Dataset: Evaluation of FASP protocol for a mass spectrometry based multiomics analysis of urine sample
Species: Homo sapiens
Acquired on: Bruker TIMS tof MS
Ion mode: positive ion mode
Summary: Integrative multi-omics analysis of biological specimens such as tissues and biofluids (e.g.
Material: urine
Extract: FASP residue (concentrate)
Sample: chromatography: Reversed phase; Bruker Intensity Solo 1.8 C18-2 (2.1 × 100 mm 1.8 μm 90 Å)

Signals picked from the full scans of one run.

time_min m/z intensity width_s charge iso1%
5.72 853.1398 3.8e3 5 - -
5.72 856.6370 3.5e3 4 - -
5.72 411.1362 3.4e3 5 - -
5.73 204.0849 8.4e3 5 1 13
5.73 366.1360 7.8e3 5 - -
5.73 852.8902 6.3e3 4 - -
5.73 454.1518 6.0e3 6 1 26
5.73 875.8544 5.1e3 4 1 25
5.73 219.1321 4.4e3 5 - -
5.73 187.1426 3.6e3 6 - -
5.73 788.3414 3.5e3 6 2 80
5.73 852.3877 2.9e3 6 1 77
5.73 167.0321 2.4e3 5 - -
5.74 352.0999 8.9e3 6 1 19
5.74 449.1706 4.6e3 6 2 43
5.74 187.1789 3.6e3 5 - -
5.74 330.1447 3.2e3 5 - -
5.74 256.0795 2.8e3 5 - -
5.74 109.0273 2.7e3 6 - -
5.74 176.0691 2.6e3 5 - -
5.74 606.2911 2.2e3 5 - -
5.75 852.6389 5.1e3 5 - -
5.75 261.2149 3.9e3 5 - -
5.75 204.1576 3.4e3 4 - -
5.76 361.1000 8.7e3 4 1 24
5.76 224.1262 6.7e3 6 - -
5.76 288.1783 5.0e3 9 - -
5.76 685.3173 2.9e3 6 2 47
5.77 255.0957 6.8e3 6 - -
5.77 368.1420 4.6e3 5 1 25
5.77 329.1136 4.2e3 4 1 22
5.77 210.1217 3.8e3 4 - -
5.77 463.2237 3.7e3 4 2 42
5.77 328.1731 2.8e3 6 - -
5.77 366.1158 2.6e3 9 - -
5.77 387.1843 2.6e3 8 - -
5.77 168.1114 2.3e3 5 - -
5.77 298.1619 2.2e3 7 - -
5.78 140.0441 8.7e3 5 - -
5.78 505.1732 7.6e3 4 1 23
5.78 671.3049 6.4e3 5 2 75
5.78 274.1624 5.5e3 5 - -
5.78 133.0847 5.3e3 6 - -
5.78 331.0968 4.5e3 5 - -
5.78 238.1163 4.2e3 4 - -
5.78 368.0947 4.2e3 5 - -
5.78 375.1845 4.1e3 8 1 31
5.78 238.0691 3.5e3 7 - -
5.78 291.1046 3.3e3 4 - -
5.78 302.0843 2.9e3 6 - -
5.78 115.0742 2.5e3 5 - -
5.78 286.1624 2.2e3 5 - -
5.79 713.3287 7.5e3 5 2 73
5.79 126.0537 6.1e3 6 - -
5.79 861.6501 5.3e3 7 2 54
5.79 278.1080 5.0e3 4 - -
5.79 684.8167 4.1e3 5 - -
5.79 517.1984 3.9e3 4 1 42
5.79 686.7838 3.8e3 4 2 58
5.79 277.0767 3.1e3 5 - -
5.79 358.1575 2.9e3 4 - -
5.79 136.0604 2.7e3 4 - -
5.79 234.0755 2.5e3 8 - -
5.79 190.0849 2.5e3 6 - -
5.79 151.0853 2.3e3 4 - -
5.79 309.1149 2.3e3 5 - -
5.80 375.2089 8.1e3 6 1 23
5.80 342.0837 4.3e3 5 - -
5.80 472.1230 3.1e3 7 - -
5.80 84.0803 2.8e3 9 - -
5.80 438.6797 2.6e3 6 - -
5.80 69.0442 2.5e3 5 - -
5.80 312.1520 2.4e3 4 - -
5.80 286.0719 2.2e3 5 - -
5.80 417.1938 2.1e3 8 - -
5.81 255.1317 1.1e4 5 - -
5.81 269.1472 6.6e3 5 - -
5.81 357.1989 6.1e3 6 1 22
5.81 318.1632 4.2e3 7 - -
5.81 714.3314 2.9e3 5 - -
5.81 861.3991 2.8e3 7 2 154
5.81 362.2022 2.5e3 6 2 48
5.82 292.1520 1.1e4 5 1 22
5.82 121.0272 1.1e4 6 - -
5.82 334.1732 8.0e3 7 1 29
5.82 407.1811 5.5e3 4 1 16
5.82 448.1898 5.3e3 3 1 30
5.82 208.0948 4.3e3 5 - -
5.82 243.1683 4.0e3 5 - -
5.82 486.1931 3.7e3 4 1 36
5.82 346.1830 3.2e3 5 - -
5.82 309.1784 3.0e3 6 - -
5.82 176.0359 3.0e3 5 - -
5.82 351.1043 2.5e3 11 1 37
5.83 300.1407 6.9e3 5 - -
5.83 389.1521 6.4e3 5 1 21
5.83 237.0737 5.6e3 6 - -
5.83 336.1448 3.6e3 4 - -
5.83 218.0405 3.3e3 6 - -
5.84 243.6532 4.6e3 4 - -
